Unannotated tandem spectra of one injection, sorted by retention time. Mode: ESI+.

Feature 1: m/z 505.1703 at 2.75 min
strong (>30%): 181.0492 208.0726 251.0912 279.0859
medium (5-30%): 114.0914 137.0596 153.0545 165.0547 175.0757 179.0698 180.0775 191.0709 207.0651 221.0803 226.0821 233.0810 236.0678 247.0599

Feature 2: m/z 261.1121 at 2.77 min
strong (>30%): 215.1063
medium (5-30%): 174.0672 175.0750 216.1096

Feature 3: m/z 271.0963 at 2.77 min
strong (>30%): 243.1011
medium (5-30%): 201.0907 225.0906 244.1044 271.0960
weak (<5%): 187.0745 215.1062 226.0946 227.1063 228.0772 229.0844

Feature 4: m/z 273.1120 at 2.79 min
strong (>30%): 227.1062 255.1010
medium (5-30%): 209.0958 228.1095 256.1043 273.1113
weak (<5%): 199.1117 212.0826 213.0899 241.0853 244.1049

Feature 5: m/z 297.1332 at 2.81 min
strong (>30%): 81.0339 97.1015 109.0285 123.0441 125.0961 127.0389 279.1223 297.1329
medium (5-30%): 55.0549 67.0548 79.0547 81.0703 83.0858 93.0702 107.0857 111.0443 123.0804 153.0908

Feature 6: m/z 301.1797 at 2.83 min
strong (>30%): 121.0648 163.0751 301.1792
medium (5-30%): 95.0858 109.1012 117.0699 122.0678 133.1012 135.0803 137.0959 187.1115
weak (<5%): 83.0857 107.0856 147.0800 164.0786 199.1117 205.1228 283.1686

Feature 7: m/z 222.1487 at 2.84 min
strong (>30%): 86.0604 98.0602 119.0855 124.0757 137.0959 205.0854
medium (5-30%): 67.0548 69.0341 81.0703 91.0544 93.0702 95.0858 107.0857 109.1012 121.1012 149.0960 177.0906 222.1488

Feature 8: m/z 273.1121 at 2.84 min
strong (>30%): 201.0907 227.1061 255.1012
medium (5-30%): 79.0216 121.0648 131.0853 133.1006 145.1008 147.0800 209.0964 227.0701 228.1114 229.0859 241.0854 245.0807 255.1725 256.1042 273.1108

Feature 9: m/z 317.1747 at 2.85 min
strong (>30%): 215.0699 229.0494 229.0850 230.0567
medium (5-30%): 157.1009 201.0906 215.1058 216.0727 230.0893 231.0604 243.1009 257.0803 271.0959 299.1625 317.1739
weak (<5%): 83.0494 169.1011 302.0418

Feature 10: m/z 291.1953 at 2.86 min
strong (>30%): 79.0545 81.0702 91.0546 93.0702 105.0703 107.0857 109.0650 119.0853 131.0856 135.0802 145.1010 149.0959 203.0701 227.0705 231.0644 233.0445 273.1847 291.1950

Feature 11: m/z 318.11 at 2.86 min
strong (>30%): 215.0699 229.0494 229.0848 230.0561
medium (5-30%): 157.1006 201.0907 202.0935 215.1062 216.0735 230.0894 231.0603 243.1008 244.1049 257.0804 258.0831 271.0960 272.0987
weak (<5%): 225.0911

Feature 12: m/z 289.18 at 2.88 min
strong (>30%): 57.0341 133.0281 135.0803 137.0594 151.0389 159.0800 289.1792
medium (5-30%): 64.9443 67.0546 79.0545 81.0701 97.1014 107.0858 119.0855 147.0804 163.0752 202.0982 233.1167

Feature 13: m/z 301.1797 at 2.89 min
strong (>30%): 121.0648 163.0751 301.1791
medium (5-30%): 69.0702 81.0702 95.0857 97.0650 105.0699 109.1012 119.0854 121.1010 133.1010 135.0802 137.0957 145.1012 171.1162 199.1121 283.1682

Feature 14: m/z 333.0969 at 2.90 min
strong (>30%): 213.0907 215.1066 225.0909 241.0854 243.1011
medium (5-30%): 121.0649 161.0594 185.0957 187.1117 189.0546 197.0962 201.0547 201.0913 217.0492 227.0699 229.0492 245.0436 245.0808

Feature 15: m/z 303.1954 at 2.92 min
strong (>30%): 105.0701 171.1165 173.1322 239.1790 241.1583 285.1844 303.1949
medium (5-30%): 95.0858 109.1013 119.0856 131.0853 145.1010 169.1010 183.1166 185.1322 197.1322 228.0779 257.1896

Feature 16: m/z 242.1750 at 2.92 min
strong (>30%): 70.0656 72.0813 196.1693 224.1641
medium (5-30%): 64.0882 81.0703 98.0603 107.0856 125.0959 135.0802 153.0907 225.1680
weak (<5%): 67.0548 73.0846 109.1013 197.0964 197.1725 208.8833

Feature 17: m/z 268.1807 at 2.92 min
strong (>30%): 74.0969 195.0915
medium (5-30%): 175.1226 268.1807
weak (<5%): 75.1002 196.0952

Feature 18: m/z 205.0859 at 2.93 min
strong (>30%): 117.0699 145.0646 173.0595
medium (5-30%): 115.0543 146.0680 155.0601 161.0594 174.0630 190.0621 205.0858
weak (<5%): 103.0545 118.0733

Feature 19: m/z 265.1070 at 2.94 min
strong (>30%): 145.0647 173.0595 205.0856 217.0857
medium (5-30%): 64.0391 117.0700 131.0859 150.9503 159.0809 163.0743 173.1325 187.0750 190.0622 201.1269 203.0702 229.1217 243.0893 247.1301

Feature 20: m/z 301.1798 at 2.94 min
strong (>30%): 107.0492 109.0650 109.1013 121.0648 133.1011 149.0960 163.0752 165.1273 193.1220 283.1687 301.1794
medium (5-30%): 105.0700 121.1011 123.1168 135.0439 135.0802 187.1117 265.1587

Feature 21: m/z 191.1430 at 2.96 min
strong (>30%): 107.0857 109.1013 121.1012 131.0854 133.1011 135.0803 173.1323 191.1428
medium (5-30%): 71.0497 85.0651 95.0859 105.0701 109.0648 123.0805 145.1012 147.1167 149.0959 149.1323

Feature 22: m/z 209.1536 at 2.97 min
strong (>30%): 109.0650 191.1428
medium (5-30%): 93.0703 95.0860 107.0856 109.1014 121.0647 121.1013 123.0805 133.1009 135.0804 149.0595 149.1322 151.1115 153.0910 173.1326 203.9382 209.1528

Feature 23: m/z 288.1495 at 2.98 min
strong (>30%): 195.0915 271.0961 288.1491
medium (5-30%): 94.0654 196.0949 243.1013
weak (<5%): 212.0831 215.1058 217.0858 228.0776

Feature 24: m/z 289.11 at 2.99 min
strong (>30%): 195.0916 243.1013 271.0961
medium (5-30%): 94.0654 196.0950 212.0829 215.1062 272.0996
weak (<5%): 92.0497 217.0856 225.0906 227.1060 228.0779 244.1048

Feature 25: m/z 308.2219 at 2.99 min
strong (>30%): 290.2111 308.2216
medium (5-30%): 291.2151
weak (<5%): 81.0703 93.0699 95.0491 95.0857 107.0854 109.0649 114.0912 262.2166

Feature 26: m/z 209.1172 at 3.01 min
strong (>30%): 67.0548 79.0547 81.0704 93.0703 95.0859 107.0858 135.1168 145.1011 163.1116
medium (5-30%): 55.0549 69.0704 83.0860 95.0495 107.0494 117.0700 119.0856 121.0649 121.1013

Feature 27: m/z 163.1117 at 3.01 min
strong (>30%): 79.0547 93.0703 107.0858 117.0700 135.1167 145.1011 163.1116
medium (5-30%): 55.0185 67.0548 81.0703 84.9601 95.0859 105.0701 107.0494 113.9638 119.0856 121.0649 121.1012

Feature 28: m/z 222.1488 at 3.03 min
strong (>30%): 86.0605 98.0603 119.0856 124.0758 137.0960
medium (5-30%): 63.9975 67.0548 81.0705 91.0546 93.0703 95.0859 109.1014 138.0994 204.1376 222.1487
weak (<5%): 69.0341 70.0657 205.1581

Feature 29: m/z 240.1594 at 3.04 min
strong (>30%): 98.0602 119.0856 137.0959
medium (5-30%): 67.0548 84.9599 86.0604 91.0544 93.0701 95.0857 109.1012 124.0756 138.0995 204.1382 222.1481
weak (<5%): 69.0704 162.9734 169.1014 180.9845

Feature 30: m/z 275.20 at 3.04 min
strong (>30%): 81.0703 91.0545 93.0702 95.0858 105.0700 119.0856 133.1011 147.1167 171.0800 211.1116 275.2001
medium (5-30%): 55.0548 67.0547 107.0859 131.0854 145.1007 161.1321 229.1216

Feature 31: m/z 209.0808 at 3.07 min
strong (>30%): 93.0338 106.0414 121.0647 149.0595 177.0543 191.1427 203.9379
medium (5-30%): 55.0185 75.0444 91.0545 93.0701 95.0495 95.0858 107.0856 125.0596 125.0960 153.0907 181.0859

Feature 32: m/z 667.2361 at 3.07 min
strong (>30%): 440.1436
medium (5-30%): 205.0469 425.1180 441.1457 667.2315
weak (<5%): 114.0916 131.0489 139.1547 160.9192 203.0674 204.0383 403.1297 426.1240

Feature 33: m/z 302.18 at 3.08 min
strong (>30%): 63.9971 95.0858 107.0856 109.1012 121.0647 133.1009 149.0596 149.0956 163.0749 171.1163 177.0547 187.1117 227.1064 243.1372 255.1012 255.1736 283.1690 302.1819

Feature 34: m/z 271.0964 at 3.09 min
strong (>30%): 243.1011 271.0960
medium (5-30%): 212.0830 215.1062 225.0902 228.0778 244.1047
weak (<5%): 95.0859 109.1012 159.0802 197.0957 200.0827 201.0901 211.0755 227.1064 229.0840 253.0860 256.0719

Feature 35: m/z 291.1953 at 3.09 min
strong (>30%): 137.0595 291.1949
medium (5-30%): 57.0341 81.0702 93.0700 107.0859 109.0649 119.0859 121.0648 131.0856 133.1012 135.0805 135.1169 145.1009 149.0959 161.0959 273.1844 274.2155

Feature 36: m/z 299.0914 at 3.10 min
strong (>30%): 201.0544 211.0751 225.0906 253.0855 257.0803
medium (5-30%): 69.0340 179.0852 197.0958 201.0904 210.0673 226.0941 229.0856 235.0752 239.0699 245.0441 254.0886 255.1014 281.0804

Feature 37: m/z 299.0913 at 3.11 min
strong (>30%): 69.0340 201.0543 211.0750 225.0906 239.0698 253.0855 254.0889 255.1014 257.0803
medium (5-30%): 197.0957 201.0907 202.0578 212.0791 226.0942 227.1068 229.0854 245.0441 258.0835

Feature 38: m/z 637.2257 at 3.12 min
strong (>30%): 440.1436
medium (5-30%): 410.1328 425.1198 441.1472 637.2266
weak (<5%): 82.0487 88.9559 98.0572 114.0914 175.0360 301.9312 395.1089 411.1360 412.3328 426.1261 517.1201

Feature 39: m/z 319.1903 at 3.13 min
strong (>30%): 95.0859 107.0858 119.0855 123.0805 133.1011 135.0804 149.0961 157.1010 161.0961 171.1165 177.0911 223.1479 241.1582 255.1739 257.1534 283.1689 301.1795 302.1828

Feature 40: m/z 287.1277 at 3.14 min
strong (>30%): 241.1220 254.0933 269.1169
medium (5-30%): 187.0750 213.1270 223.1114 226.0986 227.1055 242.1254 251.1064 255.0968 270.1202 287.1277
weak (<5%): 197.0963 199.0750 199.1117 224.1150 227.0706

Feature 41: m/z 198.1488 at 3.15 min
strong (>30%): 86.0604 198.1487
medium (5-30%): 95.0858 98.0603 100.0760 140.0467
weak (<5%): 67.0547 69.0705 71.0497 74.0970 87.0637 180.1383

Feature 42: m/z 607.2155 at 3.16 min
strong (>30%): 410.1335
medium (5-30%): 395.1091 411.1374 607.2141
weak (<5%): 396.1156

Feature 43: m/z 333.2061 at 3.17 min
strong (>30%): 153.0180 315.1953
medium (5-30%): 85.0514 107.0854 109.0650 119.0858 135.0804 145.0543 163.0758 175.0388 179.0341 201.1272 207.0649 213.1272 316.1980 333.2057
weak (<5%): 133.1010 229.1228

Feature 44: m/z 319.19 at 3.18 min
strong (>30%): 95.0859 107.0856 119.0855 123.0804 133.1013 149.0958 157.1012 161.0961 171.1170 223.1478 241.1588 255.1743 257.1527 259.1686 283.1690 300.2025 301.1794 319.1879

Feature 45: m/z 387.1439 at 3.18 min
strong (>30%): 137.0596 181.0495
medium (5-30%): 83.0860 131.0490 138.0633 151.0387 167.0698 173.0600 191.0700
weak (<5%): 163.0753 205.0859 357.1358

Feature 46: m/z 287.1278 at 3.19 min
strong (>30%): 241.1218 254.0933 269.1168
medium (5-30%): 64.0254 187.0749 213.1271 223.1114 226.0987 227.1053 242.1254 251.1063 255.0957 270.1202 287.1272
weak (<5%): 199.0756 199.1119 227.0700 241.0835

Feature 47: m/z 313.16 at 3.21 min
strong (>30%): 313.1623
medium (5-30%): 268.1330 297.1356 298.1393
weak (<5%): 63.9163 98.0968 253.1092 269.1378

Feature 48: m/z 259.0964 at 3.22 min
strong (>30%): 241.0857 259.0963
medium (5-30%): 64.0505 213.0909 215.1066 242.0892
weak (<5%): 81.0701 109.1014 200.0832 207.8751 214.0950 225.8865

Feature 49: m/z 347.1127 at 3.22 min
strong (>30%): 225.0905 241.0856
medium (5-30%): 114.0915 213.0904 215.1069 228.0784 229.0488 242.0892 243.1014 247.0605 253.0862 271.0956 287.0897
weak (<5%): 201.0533 226.0933 244.1049 269.0816 272.0997

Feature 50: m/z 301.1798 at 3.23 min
strong (>30%): 105.0700 119.0855 123.0805 145.1010 149.0596 157.1010 171.1165 255.1741 283.1689 301.1793
medium (5-30%): 97.0651 121.0647 131.0855 169.1011 187.1113 199.1116 215.1425 255.1014

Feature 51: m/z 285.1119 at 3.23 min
strong (>30%): 187.0752 239.1065 253.0855 257.1167
medium (5-30%): 55.9350 72.9377 90.9479 201.0913 211.1109 215.1066 217.1014 225.0910 229.1222 242.0936 243.1013 256.1093 258.1206 285.1114

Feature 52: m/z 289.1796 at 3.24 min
strong (>30%): 289.1791
medium (5-30%): 67.0546 95.0856 119.0855 121.0645 135.0439 135.0802 147.0800 159.0801 161.0962 185.0962 201.0903 225.0910 229.0847 231.0639 247.0851
weak (<5%): 57.0340 173.0958

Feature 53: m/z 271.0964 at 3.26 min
strong (>30%): 243.1012 271.0959
medium (5-30%): 159.0805 173.0957 183.0799 199.1112 201.0909 212.0829 215.1060 225.0907 227.1061 229.0857 244.1045 253.0853
weak (<5%): 109.1012 197.0956 209.0956 228.0780

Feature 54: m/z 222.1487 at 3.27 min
strong (>30%): 86.0604 98.0602 119.0856 124.0757 137.0960
medium (5-30%): 67.0548 69.0705 81.0703 91.0544 93.0702 95.0858 107.0858 109.1014 138.0994 159.1166 161.1325 203.1428 222.1488

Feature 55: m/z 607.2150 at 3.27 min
strong (>30%): 410.1329
medium (5-30%): 114.0915 395.1106 411.1357 607.2133
weak (<5%): 396.1148

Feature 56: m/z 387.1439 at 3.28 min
strong (>30%): 137.0595
medium (5-30%): 131.0489 138.0631 151.0389 163.0751 167.0699 173.0597 181.0493 191.0699
weak (<5%): 114.0913 205.0856

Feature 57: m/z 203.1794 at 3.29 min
strong (>30%): 95.0858 105.0701 109.1013 119.0855 133.1011 147.1167 161.1323 203.1792
medium (5-30%): 57.0705 69.0704 81.0703 91.0546 93.0702 107.0857 121.1012 123.1170 148.1200 175.1479

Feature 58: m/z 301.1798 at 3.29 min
strong (>30%): 105.0700 119.0855 121.0648 149.0595 171.1164 187.0751 213.1270 255.1375 255.1735 257.1528 283.1685 301.1793
medium (5-30%): 81.0703 123.0805 145.1012 157.1010 199.1120 255.1011

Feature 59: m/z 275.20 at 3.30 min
strong (>30%): 81.0703 91.0545 93.0702 95.0857 105.0700 107.0857 119.0855 133.1010 145.1010 147.1165 275.2000
medium (5-30%): 55.0549 67.0548 79.0546 121.1012 131.0853 159.1165 161.1321

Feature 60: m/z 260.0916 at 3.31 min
strong (>30%): 260.0914
medium (5-30%): 230.0443 245.0679
weak (<5%): 65.0626 105.0698 119.0857 133.1013 145.1011 147.1161 159.1165 199.0624 201.1637 214.0497 216.0649 241.0844 244.0603 246.0718

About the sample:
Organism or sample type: Euphorbiaceae
Mass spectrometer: Q-Exactive Plus
Preparation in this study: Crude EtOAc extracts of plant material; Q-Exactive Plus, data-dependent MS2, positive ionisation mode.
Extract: ethyl acetate
Material: plant crude extract
Method: Q-Exactive Plus, ddMS2, positive mode
Setting: New Caledonia
Project: New Caledonian Euphorbiaceae part1
